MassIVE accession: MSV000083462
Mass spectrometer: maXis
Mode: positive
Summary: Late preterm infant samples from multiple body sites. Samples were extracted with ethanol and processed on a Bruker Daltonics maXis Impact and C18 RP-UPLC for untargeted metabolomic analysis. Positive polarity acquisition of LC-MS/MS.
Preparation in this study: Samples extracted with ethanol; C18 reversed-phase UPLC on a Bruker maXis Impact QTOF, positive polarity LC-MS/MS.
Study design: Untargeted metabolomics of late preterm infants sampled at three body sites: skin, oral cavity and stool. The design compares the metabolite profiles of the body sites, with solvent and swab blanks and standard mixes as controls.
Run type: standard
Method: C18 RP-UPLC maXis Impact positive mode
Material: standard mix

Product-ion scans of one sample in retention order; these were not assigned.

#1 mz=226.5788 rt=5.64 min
strong (>30%): 184.1118 212.1100
medium (5-30%): 189.5438

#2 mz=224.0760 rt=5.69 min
strong (>30%): 184.1113 189.5518 212.1080
medium (5-30%): 203.5628

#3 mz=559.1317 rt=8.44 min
strong (>30%): 559.1340
medium (5-30%): 223.0629 225.0559 285.0139 287.0036 299.0632 300.0642 301.0576 357.0667 373.0973

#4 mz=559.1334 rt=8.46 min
strong (>30%): 559.1322
medium (5-30%): 223.0637 224.0695 225.0458 227.0389 287.0127 299.0679 301.0592 356.0674 357.0705

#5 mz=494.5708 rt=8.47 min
strong (>30%): 494.5681

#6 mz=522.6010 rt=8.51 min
strong (>30%): 522.5983
weak (<5%): 520.5797

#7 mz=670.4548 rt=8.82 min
strong (>30%): 670.4565
medium (5-30%): 667.4063

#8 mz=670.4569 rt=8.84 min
strong (>30%): 670.4557
medium (5-30%): 447.2988 667.4124
weak (<5%): 117.0964

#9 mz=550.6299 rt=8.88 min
strong (>30%): 550.6306
weak (<5%): 298.3443 548.5970

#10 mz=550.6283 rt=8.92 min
strong (>30%): 550.6317
weak (<5%): 549.3436

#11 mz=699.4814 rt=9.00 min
strong (>30%): 699.4782
medium (5-30%): 384.3329 401.3571
weak (<5%): 299.0630 355.0716 359.0305 389.2587 505.3407

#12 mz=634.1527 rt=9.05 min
strong (>30%): 634.1482
medium (5-30%): 223.0636 224.0690 225.0444 299.0655 301.0519 302.0657 357.0704 358.0705

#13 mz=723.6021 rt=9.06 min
strong (>30%): 723.6021
weak (<5%): 549.4864

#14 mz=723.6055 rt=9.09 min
strong (>30%): 723.6010
weak (<5%): 721.5055

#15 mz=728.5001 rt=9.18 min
strong (>30%): 728.4966
medium (5-30%): 117.0912 184.0752

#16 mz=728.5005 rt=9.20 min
strong (>30%): 728.4990
weak (<5%): 175.1330 313.2052 505.3292

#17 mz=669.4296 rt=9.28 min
strong (>30%): 669.4282
medium (5-30%): 87.0453 468.1128 646.4245 667.4016
weak (<5%): 359.0246 622.0267

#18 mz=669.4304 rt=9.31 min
strong (>30%): 669.4322
medium (5-30%): 359.0298 646.4363 667.4062

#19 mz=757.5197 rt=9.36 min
strong (>30%): 757.5170
weak (<5%): 447.2949 577.5318 755.4571

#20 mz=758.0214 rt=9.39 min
strong (>30%): 758.0208
medium (5-30%): 756.5181
weak (<5%): 186.1243 389.2500 447.2960 577.5184 756.4796

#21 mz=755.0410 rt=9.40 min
strong (>30%): 117.0884 157.1122

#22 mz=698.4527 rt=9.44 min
strong (>30%): 698.4521
medium (5-30%): 167.0552 355.0688 384.3319 401.3536 675.4509 675.9354
weak (<5%): 385.3291

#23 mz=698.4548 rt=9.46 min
strong (>30%): 698.4512
medium (5-30%): 223.0626 355.0745 384.3280 401.3543
weak (<5%): 359.0342 675.4438 675.9360

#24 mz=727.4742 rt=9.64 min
strong (>30%): 727.4719
medium (5-30%): 149.0447 704.4644

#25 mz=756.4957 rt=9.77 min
strong (>30%): 756.4933
weak (<5%): 229.1353 733.5013

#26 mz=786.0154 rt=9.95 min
strong (>30%): 786.0165
medium (5-30%): 190.9065 239.0973 284.8160 707.4572

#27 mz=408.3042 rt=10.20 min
strong (>30%): 337.2191 351.2353 393.2805 408.3028
medium (5-30%): 135.1155 281.1501 338.2241 352.2386 365.2853 394.2816

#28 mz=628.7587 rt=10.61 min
strong (>30%): 628.7618
medium (5-30%): 286.8839 625.0414

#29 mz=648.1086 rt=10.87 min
strong (>30%): 648.1081
medium (5-30%): 117.0890

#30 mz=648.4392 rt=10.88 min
strong (>30%): 648.4380
weak (<5%): 389.2465 563.3867
